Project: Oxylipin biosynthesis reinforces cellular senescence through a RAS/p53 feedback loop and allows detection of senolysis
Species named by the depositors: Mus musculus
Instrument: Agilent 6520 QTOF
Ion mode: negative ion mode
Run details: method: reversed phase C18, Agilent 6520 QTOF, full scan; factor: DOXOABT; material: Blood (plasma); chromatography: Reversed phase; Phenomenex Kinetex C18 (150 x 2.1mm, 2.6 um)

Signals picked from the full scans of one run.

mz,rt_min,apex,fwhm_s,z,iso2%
159.068,26.25,1.8e3,9,-,-
1055.925,26.25,1.3e3,18,-,-
309.278,26.27,2.5e3,40,-,-
934.581,26.27,1.5e3,12,-,-
935.663,26.27,1.4e3,15,-,-
341.233,26.29,1.5e3,11,-,-
777.657,26.29,1.5e3,27,-,-
577.494,26.29,1.4e3,21,-,-
174.967,26.30,1.7e3,47,-,-
143.104,26.30,1.5e3,59,-,-
229.175,26.32,3.1e3,44,-,-
775.649,26.32,2.3e3,6,-,-
608.231,26.32,2.3e3,12,-,-
740.351,26.32,1.8e3,42,-,-
200.120,26.32,1.7e3,9,-,-
798.375,26.32,1.5e3,12,-,-
503.353,26.32,1.5e3,19,-,-
541.358,26.32,1.3e3,12,-,-
947.593,26.32,1.3e3,18,-,-
739.573,26.32,1.3e3,20,-,-
691.591,26.35,1.4e3,46,-,-
661.581,26.35,1.4e3,12,-,-
358.311,26.37,3.1e3,37,-,-
851.490,26.37,2.5e3,18,-,-
707.587,26.37,2.0e3,20,-,-
696.266,26.37,1.7e3,21,-,-
593.501,26.37,1.7e3,13,-,-
539.375,26.37,1.6e3,4,-,-
723.553,26.37,1.6e3,5,-,-
1046.592,26.37,1.5e3,19,-,-
194.988,26.37,1.2e3,14,-,-
851.640,26.37,1.2e3,10,-,-
157.050,26.40,1.7e3,22,-,-
329.286,26.40,1.4e3,9,-,-
564.350,26.42,2.2e3,14,-,-
823.638,26.42,1.5e3,16,-,-
839.608,26.42,1.5e3,6,-,-
893.668,26.42,1.4e3,20,-,-
861.690,26.42,1.4e3,8,-,-
579.489,26.42,1.4e3,8,-,-
471.275,26.42,1.4e3,9,-,-
439.335,26.42,1.3e3,9,-,-
921.686,26.42,1.3e3,15,-,-
153.090,26.46,2.6e3,24,-,-
521.462,26.46,1.7e3,18,-,-
167.071,26.46,1.6e3,20,-,-
799.659,26.46,1.3e3,17,-,-
475.330,26.46,1.2e3,12,-,-
1045.597,26.47,2.4e3,28,-,-
711.323,26.47,2.0e3,12,-,-
793.650,26.47,1.8e3,29,-,-
431.338,26.47,1.7e3,9,-,-
419.330,26.47,1.5e3,15,-,-
852.483,26.47,1.4e3,12,-,-
768.864,26.47,1.4e3,73,-,-
919.718,26.47,1.3e3,8,-,-
509.430,26.49,1.6e3,8,-,-
133.053,26.49,1.2e3,21,-,-
507.434,26.51,2.0e3,24,-,-
159.073,26.51,1.6e3,10,-,-
663.584,26.51,1.4e3,15,-,-
878.506,26.52,2.3e3,30,-,-
325.230,26.52,2.0e3,8,-,-
293.177,26.52,1.8e3,30,-,-
200.121,26.52,1.7e3,12,-,-
847.667,26.52,1.6e3,17,-,-
753.528,26.52,1.5e3,12,-,-
325.307,26.54,2.4e3,31,-,-
428.219,26.54,2.0e3,37,-,-
359.307,26.54,1.4e3,19,-,-
215.135,26.56,1.9e3,10,-,-
361.155,26.56,1.7e3,30,-,-
563.500,26.56,1.6e3,10,-,-
873.711,26.56,1.2e3,37,-,-
995.190,26.57,3.1e3,38,1,-
432.144,26.57,2.9e3,36,-,-
365.268,26.57,1.5e3,18,-,-
441.316,26.57,1.5e3,15,-,-
805.639,26.57,1.4e3,12,-,-
360.155,26.59,2.8e3,36,-,-
479.430,26.61,1.8e3,12,-,-
579.508,26.61,1.6e3,9,-,-
206.161,26.61,1.5e3,27,-,-
81.036,26.61,1.4e3,61,-,-
429.218,26.61,1.4e3,25,-,-
934.572,26.62,2.2e3,18,-,-
443.348,26.62,1.6e3,26,-,-
741.499,26.62,1.3e3,15,-,-
221.154,26.64,2.3e3,20,-,-
821.648,26.64,1.7e3,6,-,-
649.572,26.64,1.5e3,24,-,-
409.396,26.66,2.2e3,20,-,-
153.054,26.66,2.0e3,30,-,-
439.333,26.66,1.4e3,7,-,-
151.075,26.66,1.3e3,14,-,-
183.066,26.66,1.3e3,14,-,-
906.541,26.67,1.7e3,18,-,-
739.562,26.67,1.7e3,16,-,-
891.712,26.67,1.6e3,15,-,-
1023.750,26.67,1.4e3,8,-,-
